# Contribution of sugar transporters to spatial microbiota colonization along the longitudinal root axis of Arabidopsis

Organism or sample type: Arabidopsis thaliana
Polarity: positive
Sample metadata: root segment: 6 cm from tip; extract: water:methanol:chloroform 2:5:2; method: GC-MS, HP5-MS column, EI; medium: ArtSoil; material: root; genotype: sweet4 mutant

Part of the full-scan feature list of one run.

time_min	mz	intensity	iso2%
20.74	249.0	2.3e3	-
20.74	413.0	2.3e3	-
20.74	265.9	2.2e3	-
20.74	534.9	2.0e3	-
20.74	458.9	1.9e3	-
20.74	280.1	1.9e3	-
20.75	163.0	1.9e3	-
20.83	277.1	2.3e3	-
20.84	362.1	2.1e3	-
20.85	361.2	5.9e3	-
20.93	315.0	2.7e3	-
20.93	169.0	6.5e3	-
20.93	243.0	4.1e3	-
20.93	271.1	3.6e3	-
20.94	361.2	1.7e4	16
20.94	196.0	3.6e3	-
20.99	451.1	2.2e3	-
21.00	313.0	1.9e3	-
21.00	312.1	5.0e3	-
21.00	243.1	3.9e3	-
21.00	225.0	2.3e3	-
21.01	361.2	1.4e4	18
21.01	271.1	3.6e3	28
21.01	297.0	1.9e3	-
21.05	169.0	4.9e3	-
21.05	315.0	4.1e3	-
21.05	197.0	2.1e3	-
21.05	352.1	2.0e3	-
21.05	258.0	1.9e3	-
21.05	299.0	5.7e3	18
21.10	295.1	1.9e3	-
21.11	221.0	4.0e3	-
21.11	91.0	3.5e3	-
21.12	97.1	7.2e3	-
21.12	71.1	6.5e3	-
21.12	213.1	6.1e3	-
21.12	145.0	5.2e3	-
21.12	98.1	5.1e3	-
21.12	95.1	4.7e3	-
21.12	143.0	4.2e3	-
21.12	139.1	4.1e3	-
21.12	246.1	3.1e3	-
21.12	231.1	2.8e3	-
21.12	123.1	2.7e3	-
21.12	172.1	2.6e3	-
21.12	325.2	2.4e3	-
21.12	173.1	2.3e3	-
21.12	154.1	2.2e3	-
21.12	201.1	1.3e4	-
21.12	341.2	1.0e4	-
21.12	247.1	7.3e3	-
21.12	357.3	7.3e3	14
21.12	111.1	7.0e3	-
21.12	83.1	6.5e3	-
21.12	85.1	5.3e3	-
21.12	70.0	4.0e3	-
21.12	132.0	3.7e3	-
21.12	159.1	3.7e3	-
21.12	113.1	3.7e3	-
21.12	157.0	3.4e3	-
21.12	82.1	3.2e3	-
21.12	112.1	3.2e3	-
21.12	156.0	3.2e3	-
21.12	109.1	3.2e3	-
21.12	229.1	3.1e3	-
21.12	215.1	2.4e3	-
21.12	137.1	2.3e3	-
21.12	170.1	2.2e3	-
21.12	288.1	2.1e3	-
21.12	266.2	2.0e3	-
21.12	84.0	3.1e3	-
21.12	497.4	2.4e3	11
21.12	171.0	1.9e3	-
21.19	137.1	2.7e3	-
21.19	97.1	8.4e3	-
21.19	83.1	8.3e3	-
21.19	98.0	7.2e3	-
21.19	95.1	6.6e3	-
21.19	169.1	6.0e3	-
21.19	231.1	5.3e3	-
21.19	139.1	4.7e3	-
21.19	229.1	4.7e3	-
21.19	228.1	4.5e3	-
21.19	91.0	4.2e3	-
21.19	172.0	4.0e3	-
21.19	82.1	3.5e3	-
21.19	123.1	3.3e3	-
21.19	171.1	3.2e3	-
21.19	215.1	3.0e3	-
21.19	170.0	2.9e3	-
21.19	266.2	2.7e3	-
21.19	138.0	2.3e3	-
21.19	210.1	2.2e3	-
21.19	155.0	2.1e3	-
21.19	121.0	2.0e3	-
21.20	201.1	1.6e4	14
21.20	341.2	1.4e4	-
21.20	357.3	1.2e4	9
21.20	129.0	1.1e4	-
21.20	213.1	8.4e3	-
21.20	247.1	7.7e3	29
21.20	145.1	7.5e3	-
21.20	85.1	6.8e3	-
21.20	159.0	6.8e3	-
21.20	246.1	5.9e3	-
21.20	70.1	5.9e3	-
21.20	143.0	5.6e3	-
21.20	113.0	4.8e3	-
21.20	109.0	4.4e3	-
21.20	84.0	4.3e3	-
21.20	81.0	4.2e3	-
21.20	157.0	3.9e3	-
21.20	325.2	3.5e3	-
21.20	497.4	3.1e3	11
21.20	125.1	3.1e3	-
21.20	154.1	2.7e3	-
21.20	230.0	2.1e3	-
21.20	168.1	2.0e3	-
21.20	356.2	1.9e3	-
21.20	117.0	9.4e3	-
21.20	71.1	8.1e3	-
21.20	112.1	5.1e3	-
21.20	257.1	2.3e3	-
21.20	116.0	2.0e3	-
21.20	173.0	3.9e3	-
21.21	156.1	4.8e3	-
21.21	110.0	2.1e3	-
21.21	99.1	4.0e3	-
21.22	111.1	1.1e4	-
21.22	185.1	9.4e3	14
21.22	132.0	5.4e3	-
21.22	324.2	3.7e3	-
21.22	72.1	2.4e3	-
21.22	414.3	3.0e3	-
21.22	395.3	2.8e3	-
21.34	332.1	3.8e3	-
21.34	296.1	2.3e3	-
21.34	333.1	1.8e3	-
21.40	119.0	5.5e3	-
21.40	361.1	4.9e3	-
21.40	189.0	4.5e3	-
21.40	332.1	2.6e3	-
21.40	103.0	1.1e4	-
21.40	129.0	9.3e3	-
21.40	179.0	7.8e3	-
21.40	219.1	4.9e3	-
21.40	137.1	4.8e3	-
21.40	233.0	4.6e3	-
21.40	169.0	3.6e3	-
21.40	157.0	2.8e3	-
21.40	203.0	2.8e3	-
21.40	231.1	2.7e3	-
21.40	257.0	2.6e3	-
21.40	271.0	2.6e3	-
21.40	220.0	2.4e3	-
21.40	229.0	2.3e3	-
21.40	333.1	2.2e3	-
21.40	259.1	1.9e3	-
21.40	331.1	6.7e3	-
21.40	319.1	4.4e3	-
21.40	159.0	3.3e3	-
21.40	305.1	3.2e3	-
21.40	243.0	3.2e3	-
21.40	173.0	3.0e3	-
21.40	139.0	2.2e3	-
21.40	263.1	2.1e3	-
21.40	138.0	2.0e3	-
21.41	362.1	2.0e3	-
21.46	145.0	3.4e3	-
21.47	267.0	1.2e4	-
21.47	205.1	6.0e3	-
21.47	399.0	3.9e3	-
21.47	431.1	1.7e4	16
21.47	369.1	1.4e4	25
21.47	401.0	8.7e3	-
21.47	415.1	8.6e3	-
21.47	327.0	8.3e3	-
21.47	265.0	5.9e3	-
21.47	279.0	5.0e3	-
21.47	339.0	3.6e3	-
21.47	489.1	2.8e3	-
21.47	403.0	2.7e3	-
21.47	413.0	2.5e3	-
21.47	460.9	2.3e3	-
21.47	251.0	2.1e3	-
21.47	505.2	8.9e3	12
21.47	325.0	5.4e3	-
21.47	475.0	2.7e3	-
21.47	417.0	2.6e3	21
21.47	577.2	2.1e3	-
21.47	280.0	2.0e3	-
21.61	220.1	2.2e3	-
21.61	229.0	1.9e3	-
21.61	357.1	5.8e3	12
21.61	297.1	5.5e3	-
21.61	137.0	5.4e3	-
21.61	239.0	5.3e3	20
21.61	105.0	4.2e3	-
21.61	257.1	3.0e3	-
21.61	159.0	3.0e3	-
21.61	362.1	2.1e3	-
21.61	93.0	2.1e3	-
21.61	219.1	5.5e3	-
21.61	361.2	4.8e3	-
21.61	189.0	4.6e3	-
21.61	116.0	2.1e3	-
21.61	139.0	1.9e3	-
21.62	143.0	3.0e3	-
21.62	203.1	2.7e3	-
21.62	129.0	1.3e4	-
21.62	218.1	1.1e4	-
21.62	319.1	5.0e3	-
21.62	243.1	3.5e3	-
21.62	169.0	3.5e3	-
21.62	271.1	2.6e3	-
21.62	157.0	2.5e3	-
21.62	305.1	6.0e3	-
21.62	197.0	4.3e3	-
21.62	291.1	2.6e3	-
21.62	259.0	2.2e3	-
21.62	273.1	1.9e3	-
21.63	433.2	6.6e3	26
21.63	231.1	3.3e3	-
21.63	233.1	3.2e3	-
21.63	343.1	3.1e3	-
21.63	306.1	2.6e3	-
21.63	142.0	2.0e3	-
21.63	246.0	1.8e3	-
21.63	318.1	6.8e3	-
21.63	289.1	5.7e3	-
21.63	230.1	3.7e3	-
21.63	293.1	2.9e3	-
21.63	320.1	2.3e3	-
21.67	297.1	2.1e3	-
21.83	295.0	1.9e3	-
21.86	81.1	1.9e3	-
21.94	201.0	1.9e3	-
21.95	157.0	5.3e3	-
21.95	203.0	4.6e3	-
21.95	130.0	4.3e3	-
21.95	320.1	3.1e3	-
21.95	89.0	3.0e3	-
21.95	101.0	2.9e3	-
21.95	161.0	2.5e3	-
21.95	259.0	2.0e3	-
21.95	141.0	1.9e3	-
21.95	450.2	1.5e4	24
21.95	309.1	9.4e3	16
21.95	117.0	9.0e3	-
21.95	319.1	7.8e3	-
21.95	229.1	6.6e3	-
21.95	232.1	6.2e3	-
21.95	189.0	6.1e3	-
21.95	231.1	5.9e3	-
21.95	293.1	5.4e3	-
21.95	155.0	4.4e3	-
21.95	235.1	4.4e3	-
21.95	294.1	4.2e3	-
21.95	143.0	3.8e3	-
21.95	257.1	3.4e3	-
21.95	233.1	2.8e3	-
21.95	252.1	2.7e3	-
21.95	241.0	2.5e3	-
21.95	237.0	2.4e3	-
21.95	162.0	2.1e3	-
21.95	345.1	2.1e3	-
21.95	234.1	2.1e3	-
21.95	72.0	2.1e3	-
21.95	251.0	1.9e3	-
21.95	295.1	1.9e3	-
21.95	247.0	1.9e3	-
21.95	331.1	8.6e3	30
21.95	236.1	3.8e3	-
21.95	116.0	2.5e3	-
21.95	317.1	2.1e3	-
21.95	246.1	2.1e3	-
21.96	156.0	1.9e3	-
21.98	227.1	2.3e3	-
21.99	305.1	7.7e3	-
21.99	230.1	6.5e3	-
21.99	265.1	5.2e3	-
21.99	291.1	2.4e3	-
21.99	190.0	2.2e3	-
21.99	433.2	6.3e3	-
21.99	318.1	6.0e3	-
21.99	293.1	5.2e3	-
21.99	319.1	5.2e3	-
21.99	320.1	2.1e3	-
21.99	344.1	2.1e3	-
21.99	435.2	2.1e3	-
22.00	306.1	3.2e3	-
22.00	523.2	2.0e3	-
22.15	354.2	7.7e3	-
22.15	271.0	2.4e3	-
22.15	450.2	2.2e3	-
22.15	325.0	4.7e3	-
22.15	267.9	3.3e3	-
22.15	402.0	2.7e3	-
22.15	369.1	1.2e4	23
22.15	267.0	1.0e4	-
22.15	327.0	7.7e3	-
22.15	415.0	7.6e3	-
22.15	265.0	5.1e3	-
22.15	279.1	4.3e3	-
22.15	235.0	3.1e3	-
22.15	206.1	2.8e3	-
22.15	403.0	2.5e3	-
22.15	280.0	2.5e3	-
22.15	417.0	2.4e3	25
22.15	266.0	2.3e3	-
22.15	460.9	1.9e3	-
22.16	503.2	1.6e4	-
22.16	505.1	6.5e3	14
22.16	401.0	6.1e3	-
22.16	205.0	5.7e3	-
22.16	339.0	4.2e3	-
22.16	145.0	3.6e3	-
22.16	399.0	3.2e3	-
22.16	475.0	2.4e3	-
22.16	489.1	2.4e3	-
22.16	359.1	1.9e3	-
22.18	361.2	8.4e3	18
22.19	169.0	5.8e3	-
22.19	315.1	5.1e3	27
22.19	230.0	3.1e3	-
22.19	559.2	1.9e3	29
22.19	243.1	2.9e3	-
22.19	258.0	2.0e3	-
22.32	378.1	2.3e3	16
22.32	467.5	3.2e3	14
22.32	203.0	2.3e3	-
22.41	316.1	1.9e3	-
22.42	361.1	2.3e3	-
22.43	378.2	2.7e3	23
22.43	450.2	2.4e3	-
22.43	165.2	1.9e3	-
22.54	455.4	2.4e3	11
22.56	295.1	2.0e3	-
22.67	190.1	1.9e3	-
22.68	134.0	4.7e3	-
22.68	179.0	3.0e3	-
22.68	119.0	6.6e3	-
22.68	236.0	2.0e3	-
22.70	227.0	1.9e3	-
22.75	234.0	2.1e3	-
22.75	361.2	1.3e4	19
22.75	264.1	6.1e3	-
22.75	169.0	4.8e3	-
22.75	319.1	2.5e3	-
22.75	206.1	2.0e3	-
22.75	450.2	2.6e3	-
22.75	155.0	2.3e3	-
22.76	243.1	4.5e3	-
22.76	271.1	4.2e3	-
22.76	229.0	2.0e3	-
22.77	89.0	1.8e3	-
22.86	211.0	1.9e3	-
22.87	145.0	2.7e3	-
22.87	339.0	2.5e3	-
22.88	267.0	8.3e3	-
22.88	325.0	3.5e3	-
22.88	279.0	3.0e3	-
22.88	416.1	2.5e3	-
22.88	371.1	2.5e3	-
22.88	403.0	2.2e3	-
22.88	295.1	1.6e4	22
22.88	341.0	1.4e4	28
22.88	369.1	8.2e3	-
22.88	415.0	4.4e3	-
22.88	505.1	4.1e3	19
22.88	370.1	3.4e3	-
22.88	268.0	3.1e3	-
22.88	401.9	2.0e3	-
22.88	503.1	1.2e4	-
22.88	401.0	4.4e3	-
22.88	399.0	2.3e3	-
22.89	206.1	1.8e3	-
23.04	487.2	1.1e4	-
23.04	488.2	4.2e3	-
23.04	489.1	2.3e3	-
23.05	323.1	2.3e3	-
23.14	482.4	1.9e3	-
23.21	297.1	1.3e4	-
23.21	232.0	8.2e3	-
23.21	231.1	2.4e3	-
23.21	233.1	2.3e3	-
23.32	229.1	2.1e3	-
23.32	155.1	3.6e3	-
23.32	125.0	2.8e3	-
23.32	185.1	2.0e3	-
23.32	171.0	2.0e3	-
23.32	122.0	1.9e3	-
23.32	95.1	9.5e3	-
23.32	121.1	8.8e3	-
23.32	119.0	8.5e3	-
23.32	81.1	7.3e3	-
23.32	105.1	7.2e3	-
23.32	159.1	7.0e3	-
23.32	71.1	6.4e3	-
23.32	109.1	6.2e3	-
